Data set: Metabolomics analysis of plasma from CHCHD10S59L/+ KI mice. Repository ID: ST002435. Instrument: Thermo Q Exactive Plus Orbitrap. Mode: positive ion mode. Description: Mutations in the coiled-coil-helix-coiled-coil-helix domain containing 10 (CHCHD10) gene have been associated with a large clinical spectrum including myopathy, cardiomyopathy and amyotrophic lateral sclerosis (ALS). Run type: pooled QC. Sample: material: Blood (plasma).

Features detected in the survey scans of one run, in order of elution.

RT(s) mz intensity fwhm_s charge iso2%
1017 132.066 6.0e5 2 - -
1021 132.066 5.2e5 2 - -
1023 132.066 5.3e5 1 - -
1024 185.077 5.0e5 9 - -
1024 132.066 5.3e5 2 - -
1025 74.061 5.5e5 40 1 -
1025 112.076 5.2e5 3 - -
1027 132.066 5.4e5 1 - -
1030 132.066 5.3e5 3 - -
1032 336.658 6.9e5 8 - -
1032 112.076 5.5e5 30 - -
1035 132.066 5.5e5 5 - -
1036 205.082 4.8e5 56 - -
1036 132.066 5.7e5 2 1 7
1038 375.240 4.1e5 5 2 -
1039 102.056 4.1e5 3 - -
1040 132.066 5.0e5 3 - -
1040 368.233 8.5e5 4 2 -
1041 132.066 5.0e5 15 - -
1041 102.056 4.6e5 21 - -
1046 162.113 1.8e6 6 1 -
1046 116.082 1.6e6 5 1 -
1046 204.124 8.8e5 5 1 -
1046 114.067 6.8e5 10 - -
1046 144.102 6.5e5 9 1 -
1046 74.072 6.4e5 3 - -
1046 129.066 5.2e5 6 - -
1046 81.046 5.0e5 6 - -
1046 69.046 4.6e5 9 - -
1046 97.040 4.4e5 10 - -
1046 303.885 2.7e6 3 1 -
1046 258.111 1.9e6 5 1 -
1046 349.019 1.6e6 29 - -
1046 223.989 1.2e6 8 - -
1046 291.013 1.0e6 2 1 37
1046 494.813 9.7e5 3 1 -
1046 471.797 8.9e5 3 1 -
1046 186.957 6.9e5 8 - -
1046 128.951 6.5e5 5 - -
1046 470.813 6.4e5 3 - -
1046 351.014 6.2e5 29 - -
1046 132.077 5.8e5 10 - -
1046 299.890 5.7e5 3 1 51
1046 158.962 5.6e5 5 - -
1046 490.819 4.8e5 3 1 47
1046 200.973 4.8e5 5 - -
1046 453.786 4.7e5 3 - -
1046 169.978 4.4e5 9 - -
1046 113.964 4.1e5 6 - -
1046 100.076 4.0e5 18 - -
1049 320.219 4.7e5 3 1 -
1050 331.055 6.0e5 2 - -
1051 184.986 7.3e5 3 - -
1052 139.988 7.9e5 5 1 41
1052 471.797 7.2e5 4 1 -
1052 470.813 5.9e5 4 1 -
1053 299.890 5.9e5 3 - -
1054 361.225 1.3e6 2 2 -
1057 132.066 4.8e5 2 - -
1059 132.066 4.4e5 1 - -
1059 184.986 7.2e5 2 - -
1059 303.885 6.7e5 1 - -
1059 139.988 4.2e5 2 - -
1061 132.066 5.4e5 2 - -
1061 112.076 5.1e5 5 - -
1062 104.108 2.7e6 1 1 -
1062 331.055 1.9e6 2 1 7
1062 204.124 1.2e6 1 - -
1062 132.077 6.5e5 1 - -
1062 160.134 5.7e5 1 - -
1063 132.066 5.2e5 3 - -
1064 100.076 4.0e5 6 - -
1064 83.061 6.5e5 11 - -
1064 114.092 4.9e5 8 - -
1065 315.635 2.0e6 4 2 -
1065 246.182 2.9e6 2 1 -
1065 496.341 7.3e5 1 - -
1065 61.041 4.8e5 5 - -
1066 102.055 4.0e5 5 - -
1067 308.627 1.1e6 3 2 -
1067 112.076 5.3e5 6 - -
1067 132.066 7.3e5 4 - -
1068 228.098 1.7e6 3 1 -
1068 114.092 4.9e5 5 - -
1068 61.041 5.2e5 2 - -
1068 72.082 4.0e5 44 - -
1069 242.642 1.7e6 3 2 -
1069 102.055 4.7e5 3 - -
1070 132.066 8.4e5 3 - -
1071 331.045 5.9e5 8 - -
1071 61.041 5.6e5 2 - -
1071 102.055 5.4e5 2 - -
1071 146.165 4.8e5 3 - -
1071 440.182 5.8e5 4 2 -
1071 191.103 1.2e6 41 - -
1071 167.013 9.2e5 13 1 -
1071 132.066 8.9e5 1 - -
1071 125.987 8.7e5 12 - -
1072 61.041 5.9e5 1 - -
1072 439.680 1.3e6 4 - -
1072 84.960 4.9e5 15 - -
1072 114.092 4.1e5 1 - -
1073 132.066 8.3e5 3 - -
1073 88.040 4.4e5 17 - -
1073 74.061 4.0e5 5 - -
1074 357.251 9.5e5 3 - -
1074 179.129 1.0e6 3 2 -
1074 61.041 7.3e5 3 - -
1074 60.045 4.8e5 54 - -
1075 104.108 1.2e6 2 1 -
1075 184.986 1.1e6 2 - -
1075 162.113 8.0e5 2 - -
1075 303.884 5.1e5 1 - -
1075 186.981 5.0e5 2 - -
1075 139.988 1.1e6 1 - -
1075 116.972 7.1e5 1 - -
1075 181.989 4.8e5 1 - -
1075 141.984 4.2e5 1 - -
1075 83.061 4.3e5 17 - -
1075 100.076 4.1e5 9 - -
1076 61.041 6.8e5 1 - -
1076 102.055 7.0e5 5 - -
1077 160.061 2.7e6 30 - -
1077 119.090 8.5e5 44 - -
1077 177.087 2.3e6 32 1 -
1077 132.066 1.0e6 5 - -
1077 61.041 8.2e5 3 - -
1077 112.076 6.1e5 9 - -
1078 112.076 5.9e5 4 - -
1078 100.076 5.0e5 3 - -
1079 184.986 1.5e6 1 - -
1079 139.988 8.6e5 1 - -
1079 143.959 8.5e5 1 - -
1079 86.061 6.9e5 51 - -
1079 140.962 5.8e5 1 - -
1079 161.970 5.7e5 1 - -
1079 116.972 5.6e5 1 - -
1079 186.981 5.4e5 1 - -
1079 140.996 5.4e5 1 - -
1079 181.989 4.8e5 1 - -
1079 500.840 3.9e5 2 - -
1079 102.055 7.0e5 3 - -
1079 120.102 5.4e5 21 - -
1080 102.055 5.9e5 2 - -
1081 143.959 6.5e5 2 - -
1081 271.141 5.7e5 4 1 -
1082 114.092 6.1e5 9 - -
1082 189.087 7.7e5 27 - -
1082 74.061 4.9e5 9 - -
1083 161.970 5.6e5 1 - -
1083 132.066 1.0e6 3 - -
1083 263.088 6.8e5 67 1 -
1084 102.055 6.1e5 3 - -
1084 114.092 5.5e5 3 - -
1084 247.093 4.6e5 16 - -
1084 112.076 6.2e5 3 - -
1085 236.096 1.1e6 34 - -
1085 132.066 8.6e5 1 - -
1085 102.055 5.9e5 1 1 -
1085 285.157 4.4e5 3 1 -
1086 132.066 9.3e5 3 - -
1086 114.092 5.7e5 3 - -
1086 224.129 1.7e6 32 - -
1086 74.061 5.4e5 1 - -
1088 132.066 9.0e5 2 - -
1088 102.092 4.2e5 69 - -
1089 387.152 8.1e5 35 - -
1089 74.061 5.1e5 3 - -
1090 112.076 6.9e5 5 - -
1090 132.066 8.4e5 2 - -
1090 114.092 5.6e5 5 - -
1090 102.055 5.5e5 2 - -
1090 88.040 4.5e5 5 - -
1091 60.045 5.5e5 11 - -
1091 143.959 5.5e5 2 - -
1092 74.061 5.7e5 3 - -
1092 102.092 4.6e5 7 - -
1095 132.066 8.1e5 2 - -
1096 151.626 1.1e6 3 2 -
1096 88.040 4.7e5 7 - -
1096 143.959 4.1e5 1 - -
1097 279.687 4.0e5 4 2 -
1097 205.082 1.3e6 54 1 -
1097 132.066 8.3e5 3 - -
1097 114.055 4.6e5 31 - -
1097 102.092 4.6e5 5 - -
1097 102.055 5.6e5 7 - -
1097 74.061 5.5e5 2 - -
1098 120.102 6.6e5 17 - -
1099 114.055 4.7e5 1 - -
1099 119.090 4.0e5 5 - -
1099 132.066 7.7e5 5 - -
1100 74.061 5.8e5 3 - -
1101 114.055 5.0e5 5 - -
1102 102.056 5.2e5 2 - -
1103 286.104 8.9e5 40 1 -
1104 102.055 5.2e5 1 - -
1104 74.061 5.9e5 6 1 -
1104 72.045 4.3e5 37 - -
1105 104.071 4.0e5 9 - -
